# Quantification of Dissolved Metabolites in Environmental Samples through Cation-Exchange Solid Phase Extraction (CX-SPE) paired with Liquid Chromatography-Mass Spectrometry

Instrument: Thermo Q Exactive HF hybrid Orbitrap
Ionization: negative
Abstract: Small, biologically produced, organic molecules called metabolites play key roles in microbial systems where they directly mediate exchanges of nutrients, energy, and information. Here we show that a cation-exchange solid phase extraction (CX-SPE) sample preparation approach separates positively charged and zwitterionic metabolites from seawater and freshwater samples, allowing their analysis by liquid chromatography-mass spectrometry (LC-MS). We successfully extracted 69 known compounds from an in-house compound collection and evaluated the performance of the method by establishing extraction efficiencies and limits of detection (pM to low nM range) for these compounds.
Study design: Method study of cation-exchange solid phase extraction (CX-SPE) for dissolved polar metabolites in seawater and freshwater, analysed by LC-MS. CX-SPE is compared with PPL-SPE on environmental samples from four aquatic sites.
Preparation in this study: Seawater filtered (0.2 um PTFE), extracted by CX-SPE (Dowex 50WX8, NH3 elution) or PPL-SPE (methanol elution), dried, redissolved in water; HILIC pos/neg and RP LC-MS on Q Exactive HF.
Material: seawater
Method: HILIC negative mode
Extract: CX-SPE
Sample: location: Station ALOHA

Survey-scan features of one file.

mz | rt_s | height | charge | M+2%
178.062 | 629 | 7.6e4 | - | -
151.051 | 629 | 7.3e4 | - | -
243.100 | 629 | 7.2e4 | - | -
155.036 | 629 | 6.6e4 | - | -
202.002 | 629 | 6.6e4 | - | -
182.047 | 629 | 6.5e4 | - | -
115.014 | 629 | 6.4e4 | - | -
199.062 | 629 | 6.3e4 | - | -
180.030 | 629 | 6.2e4 | - | -
230.105 | 629 | 6.1e4 | - | -
93.045 | 629 | 6.0e4 | - | -
137.046 | 629 | 5.9e4 | - | -
181.072 | 629 | 4.8e4 | - | -
537.213 | 629 | 4.8e4 | - | -
93.034 | 629 | 3.4e5 | 1 | -
221.024 | 629 | 2.6e5 | - | -
122.002 | 629 | 1.3e5 | - | -
196.064 | 629 | 7.2e4 | - | -
188.094 | 629 | 5.8e4 | - | -
235.954 | 630 | 1.2e5 | - | -
339.905 | 630 | 7.4e4 | - | -
348.870 | 630 | 7.4e4 | - | -
283.639 | 631 | 8.2e4 | - | -
227.135 | 631 | 5.4e4 | - | -
269.013 | 631 | 5.3e4 | - | -
128.034 | 631 | 5.1e4 | - | -
66.009 | 632 | 3.4e5 | - | -
125.035 | 632 | 1.5e5 | - | -
69.008 | 632 | 1.5e5 | - | -
94.004 | 632 | 9.5e4 | - | -
76.987 | 632 | 9.3e4 | - | -
160.062 | 632 | 9.1e4 | - | -
120.019 | 632 | 8.4e4 | - | -
114.935 | 633 | 1.5e5 | - | -
195.030 | 633 | 1.2e5 | - | -
167.053 | 633 | 1.0e5 | - | -
158.072 | 633 | 7.0e4 | - | -
174.078 | 633 | 6.7e4 | - | -
229.018 | 633 | 6.5e4 | - | -
166.014 | 633 | 5.6e4 | - | -
165.040 | 634 | 1.2e5 | - | -
136.936 | 634 | 5.8e4 | - | -
223.003 | 635 | 1.7e5 | - | -
94.997 | 635 | 5.1e4 | - | -
117.091 | 636 | 6.7e4 | - | -
200.057 | 636 | 5.9e4 | - | -
156.066 | 636 | 5.1e4 | - | -
155.059 | 637 | 2.5e5 | - | -
268.902 | 638 | 4.9e4 | - | -
61.998 | 639 | 9.2e4 | - | -
329.125 | 639 | 5.0e4 | - | -
194.906 | 641 | 2.9e5 | - | -
138.981 | 641 | 1.9e5 | - | -
153.981 | 642 | 3.1e5 | - | -
141.000 | 642 | 1.3e5 | - | -
154.062 | 642 | 1.0e5 | - | -
61.036 | 642 | 6.5e4 | - | -
212.134 | 642 | 6.4e4 | - | -
417.976 | 642 | 5.8e4 | - | -
78.973 | 642 | 5.2e4 | - | -
167.053 | 643 | 7.9e4 | - | -
61.027 | 643 | 7.1e4 | - | -
227.134 | 643 | 4.9e4 | - | -
61.115 | 644 | 1.7e5 | - | -
155.009 | 644 | 5.7e4 | - | -
230.013 | 645 | 6.8e4 | - | -
135.044 | 646 | 5.6e4 | - | -
225.999 | 648 | 1.1e5 | - | -
134.972 | 648 | 7.1e4 | - | -
183.004 | 649 | 6.5e4 | - | -
312.012 | 650 | 1.3e5 | - | -
179.035 | 650 | 6.6e4 | - | -
170.046 | 650 | 5.0e4 | - | -
212.018 | 651 | 7.3e4 | - | -
272.884 | 652 | 5.3e4 | - | -
136.051 | 653 | 4.4e5 | 1 | -
162.030 | 653 | 5.1e4 | - | -
94.963 | 653 | 4.9e4 | - | -
122.035 | 654 | 3.5e5 | - | -
71.013 | 654 | 2.9e5 | - | -
110.035 | 654 | 2.8e5 | - | -
76.003 | 654 | 1.1e5 | - | -
76.987 | 654 | 8.9e4 | - | -
104.024 | 654 | 8.2e4 | - | -
167.053 | 654 | 6.0e4 | - | -
211.074 | 654 | 5.7e4 | - | -
148.062 | 654 | 5.6e4 | - | -
117.020 | 654 | 5.5e4 | - | -
237.090 | 654 | 5.0e4 | - | -
91.058 | 655 | 2.9e5 | - | -
114.935 | 655 | 1.4e5 | - | -
88.039 | 655 | 1.1e5 | - | -
131.045 | 655 | 8.9e4 | - | -
184.028 | 655 | 5.5e4 | - | -
226.109 | 655 | 5.1e4 | - | -
143.034 | 656 | 2.3e5 | - | -
61.017 | 656 | 1.1e5 | - | -
204.497 | 657 | 5.5e4 | - | -
61.115 | 658 | 1.7e5 | - | -
99.044 | 658 | 8.0e4 | - | -
